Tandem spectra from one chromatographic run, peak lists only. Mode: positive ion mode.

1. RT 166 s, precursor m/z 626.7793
624.034 100
623.032 58
541.009 15
173.128 12
542.008 11
625.035 8
559.015 6
622.034 6

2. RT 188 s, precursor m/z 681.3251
230.113 100
231.114 20
288.116 13
201.086 13
213.087 10
270.108 9
346.120 9
622.029 7
86.098 7
133.060 6

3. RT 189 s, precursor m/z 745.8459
230.113 100
231.117 11
213.086 10
399.150 6
329.179 6
512.233 5
520.189 4
133.062 4

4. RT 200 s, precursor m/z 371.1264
166.085 100
148.075 45
228.031 12
167.087 9
149.080 5
273.158 5
200.038 4

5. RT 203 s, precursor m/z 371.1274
166.086 100
148.075 50
228.032 11
167.089 11
149.079 6
200.038 5

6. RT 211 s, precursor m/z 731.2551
651.298 100
652.299 33
653.298 16
335.237 16
138.023 14
633.290 14
478.264 14
526.286 13
460.249 11
479.267 9

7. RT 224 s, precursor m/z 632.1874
534.219 100
536.232 46
535.222 32
552.230 18
537.237 10
553.234 6
554.243 6

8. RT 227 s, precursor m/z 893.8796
462.267 100
480.278 42
463.270 30
498.288 26
337.252 16
481.281 13
464.269 9
499.291 8
516.299 5
338.255 4

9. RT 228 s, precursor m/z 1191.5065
462.267 100
480.278 71
498.288 67
463.270 26
481.281 20
499.291 18
516.298 14
1013.580 14
1031.590 11
1111.546 9

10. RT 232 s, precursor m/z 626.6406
623.031 100
624.034 56
541.008 14
625.035 7
186.123 7
542.008 6
559.020 5
478.992 5
622.031 5

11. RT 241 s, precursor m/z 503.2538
272.127 100
273.131 21
366.169 20
138.090 17
260.129 12
379.130 9
107.049 6

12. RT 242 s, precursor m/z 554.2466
554.245 100
536.234 40
537.239 10
518.220 4
180.103 3
551.299 3
552.311 3
500.212 3
538.232 2
519.234 2

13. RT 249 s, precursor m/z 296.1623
124.075 100
285.159 55
110.059 34
125.079 32
211.122 31
164.071 30
136.073 25
225.139 18
271.140 17
286.165 16

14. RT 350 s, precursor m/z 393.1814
393.178 100
299.139 17
333.160 12
271.122 7
317.170 6
320.152 6
272.114 5
145.100 5
149.022 5
363.138 5

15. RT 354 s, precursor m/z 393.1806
393.179 100
299.139 19
365.187 7
333.157 7
165.091 7
271.114 6
317.163 6
85.032 5
305.169 5
319.146 5

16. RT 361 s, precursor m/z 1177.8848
357.279 100
358.282 25
375.289 16
785.592 10
786.597 5
339.267 5
376.293 4

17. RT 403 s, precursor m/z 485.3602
485.360 100
419.179 31
437.187 15
313.275 10
401.168 9
347.152 6
365.159 5
420.182 5
314.277 5
438.191 3

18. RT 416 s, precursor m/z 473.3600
473.359 100
139.024 18
152.030 15
201.005 14
431.209 6
433.258 5
449.236 5
184.007 5
431.251 5

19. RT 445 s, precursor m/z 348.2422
311.189 100
329.200 63
149.011 23
293.179 22
131.001 18
312.190 16
223.048 13
167.021 11
112.028 9
330.201 8

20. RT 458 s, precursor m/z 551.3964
374.258 100
337.205 61
374.760 51
197.119 28
206.124 26
149.012 19
243.142 15
338.209 14
375.261 12
319.194 12

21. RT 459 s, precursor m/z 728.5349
374.258 100
377.266 84
374.759 50
375.261 14
378.270 14
337.205 9
206.124 7
197.119 7
243.142 6

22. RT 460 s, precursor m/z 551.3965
374.257 100
337.205 83
374.760 53
197.119 36
206.124 30
149.011 22
243.143 17
338.208 17
319.194 16
167.022 14

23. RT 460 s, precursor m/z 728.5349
377.266 100
374.258 72
374.759 38
378.269 16
375.261 10
337.205 8
197.119 7
206.124 7
243.142 5

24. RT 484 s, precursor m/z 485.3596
485.359 100
321.276 49
322.280 13
483.346 4
323.279 2

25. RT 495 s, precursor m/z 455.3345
455.336 100
112.999 8
341.301 7
453.328 7
169.020 5

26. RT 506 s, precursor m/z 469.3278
469.326 100
319.262 64
172.048 23
187.035 20
467.315 17
320.260 11
173.052 6
213.089 6
191.064 4
188.040 3

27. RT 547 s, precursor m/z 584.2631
301.154 100
299.138 97
288.148 20
300.142 18
286.130 15
302.156 9
289.151 5

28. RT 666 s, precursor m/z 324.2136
233.899 100
261.895 51
238.880 51
251.910 49
228.893 45
256.888 33
220.869 32
215.888 30
148.961 28
210.883 26

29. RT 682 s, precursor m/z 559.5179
559.519 100
559.429 2
559.389 2

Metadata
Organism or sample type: Mus musculus
Instrument: impact
Preparation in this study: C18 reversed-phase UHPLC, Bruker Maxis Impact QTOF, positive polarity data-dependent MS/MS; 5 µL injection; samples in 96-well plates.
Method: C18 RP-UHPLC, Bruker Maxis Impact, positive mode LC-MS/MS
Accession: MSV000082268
